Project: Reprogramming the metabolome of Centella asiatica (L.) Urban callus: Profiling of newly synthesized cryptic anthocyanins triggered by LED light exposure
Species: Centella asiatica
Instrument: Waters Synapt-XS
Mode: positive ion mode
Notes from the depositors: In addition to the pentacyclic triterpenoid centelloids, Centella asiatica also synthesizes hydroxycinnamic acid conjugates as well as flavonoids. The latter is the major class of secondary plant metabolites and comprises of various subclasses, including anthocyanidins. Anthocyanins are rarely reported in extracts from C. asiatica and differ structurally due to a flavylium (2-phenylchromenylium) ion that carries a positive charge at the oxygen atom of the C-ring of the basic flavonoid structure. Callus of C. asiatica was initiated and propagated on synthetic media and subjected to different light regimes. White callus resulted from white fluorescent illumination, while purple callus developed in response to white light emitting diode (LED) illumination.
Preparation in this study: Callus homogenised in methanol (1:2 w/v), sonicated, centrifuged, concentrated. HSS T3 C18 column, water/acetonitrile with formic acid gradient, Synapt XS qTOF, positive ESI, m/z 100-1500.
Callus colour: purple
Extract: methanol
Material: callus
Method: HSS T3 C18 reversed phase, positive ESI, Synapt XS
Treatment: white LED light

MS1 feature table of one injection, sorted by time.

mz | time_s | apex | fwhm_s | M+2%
711.550 | 855 | 2.0e2 | 10 | -
355.317 | 855 | 1.8e2 | 2 | -
701.423 | 855 | 2.3e2 | 3 | -
283.287 | 855 | 2.7e2 | 7 | -
435.399 | 856 | 3.4e2 | 7 | -
358.395 | 856 | 2.3e2 | 3 | -
319.252 | 856 | 2.3e2 | 3 | -
194.136 | 856 | 2.0e2 | 3 | -
226.234 | 856 | 2.3e2 | 2 | -
704.580 | 856 | 2.2e2 | 2 | -
281.266 | 856 | 2.2e2 | 1 | -
421.380 | 856 | 2.2e2 | 3 | -
443.351 | 856 | 4.1e2 | 2 | -
207.145 | 856 | 1.9e2 | 3 | -
537.354 | 856 | 2.9e2 | 2 | -
342.137 | 856 | 2.6e2 | 2 | -
224.147 | 856 | 2.3e2 | 3 | -
337.270 | 857 | 1.8e2 | 1 | -
508.426 | 857 | 4.6e2 | 2 | -
530.412 | 857 | 4.5e2 | 3 | -
267.292 | 857 | 2.8e2 | 2 | -
217.127 | 857 | 2.2e2 | 13 | -
359.272 | 858 | 5.5e2 | 9 | -
311.253 | 858 | 5.2e2 | 2 | -
435.412 | 858 | 2.2e2 | 2 | -
704.586 | 858 | 2.1e2 | 4 | -
319.251 | 858 | 2.7e2 | 10 | -
225.153 | 858 | 2.6e2 | 7 | -
552.459 | 858 | 2.3e2 | 1 | -
301.098 | 858 | 1.9e2 | 13 | -
342.131 | 859 | 3.5e2 | 16 | -
224.150 | 859 | 3.2e2 | 1 | -
281.272 | 859 | 2.6e2 | 8 | -
207.142 | 859 | 2.6e2 | 6 | -
297.270 | 859 | 2.4e2 | 1 | -
321.266 | 859 | 2.0e2 | 6 | -
687.569 | 859 | 1.8e2 | 3 | -
733.546 | 859 | 1.8e2 | 8 | -
194.132 | 860 | 1.8e2 | 2 | -
225.158 | 860 | 2.6e2 | 2 | -
230.160 | 860 | 3.2e2 | 4 | -
199.197 | 860 | 2.9e2 | 4 | -
224.154 | 860 | 2.4e2 | 2 | -
297.265 | 861 | 2.5e2 | 6 | -
337.263 | 861 | 3.8e2 | 12 | -
576.556 | 861 | 3.1e2 | 2 | -
709.545 | 861 | 3.4e2 | 10 | -
267.287 | 861 | 3.3e2 | 4 | -
576.567 | 862 | 3.0e2 | 2 | -
283.286 | 862 | 3.1e2 | 4 | -
435.396 | 862 | 3.6e2 | 3 | -
733.534 | 862 | 1.9e2 | 2 | -
242.309 | 862 | 2.2e2 | 1 | -
206.157 | 862 | 2.0e2 | 2 | -
335.246 | 863 | 2.0e2 | 1 | -
731.519 | 863 | 2.1e2 | 3 | -
280.119 | 863 | 2.5e2 | 1 | -
199.199 | 863 | 2.4e2 | 10 | -
541.312 | 863 | 2.0e2 | 2 | -
599.545 | 863 | 1.8e2 | 5 | -
194.135 | 864 | 2.6e2 | 4 | -
687.557 | 864 | 2.0e2 | 8 | -
301.096 | 864 | 1.8e2 | 5 | -
704.577 | 864 | 1.8e2 | 8 | -
498.414 | 864 | 3.9e2 | 9 | -
224.147 | 864 | 2.6e2 | 4 | -
337.266 | 865 | 2.4e2 | 2 | -
280.122 | 865 | 3.7e2 | 11 | -
158.110 | 865 | 2.6e2 | 28 | -
224.154 | 865 | 2.4e2 | 2 | -
704.593 | 865 | 2.4e2 | 2 | -
207.144 | 866 | 1.8e2 | 4 | -
241.248 | 866 | 4.8e2 | 2 | -
229.162 | 866 | 3.9e2 | 11 | -
709.525 | 866 | 3.9e2 | 2 | -
267.291 | 866 | 3.4e2 | 9 | -
498.423 | 866 | 3.3e2 | 1 | -
297.269 | 866 | 2.9e2 | 4 | -
297.263 | 867 | 2.0e2 | 2 | -
733.553 | 867 | 1.8e2 | 6 | -
576.552 | 867 | 3.8e2 | 1 | -
230.160 | 867 | 3.2e2 | 6 | -
281.270 | 867 | 2.7e2 | 3 | -
360.276 | 867 | 1.9e2 | 3 | -
435.401 | 868 | 4.8e2 | 5 | -
704.569 | 868 | 2.3e2 | 3 | -
711.539 | 868 | 1.8e2 | 3 | -
457.383 | 868 | 1.8e2 | 2 | -
171.164 | 868 | 5.3e2 | 80 | -
710.547 | 868 | 2.1e2 | 6 | -
194.133 | 868 | 2.0e2 | 7 | -
599.542 | 868 | 2.0e2 | 2 | -
710.542 | 868 | 2.0e2 | 8 | -
283.298 | 868 | 1.8e2 | 1 | -
229.161 | 869 | 3.8e2 | 2 | -
283.286 | 869 | 2.5e2 | 6 | -
267.295 | 869 | 4.1e2 | 2 | -
297.268 | 869 | 3.2e2 | 14 | -
166.111 | 870 | 2.8e2 | 2 | -
457.366 | 870 | 1.9e2 | 3 | -
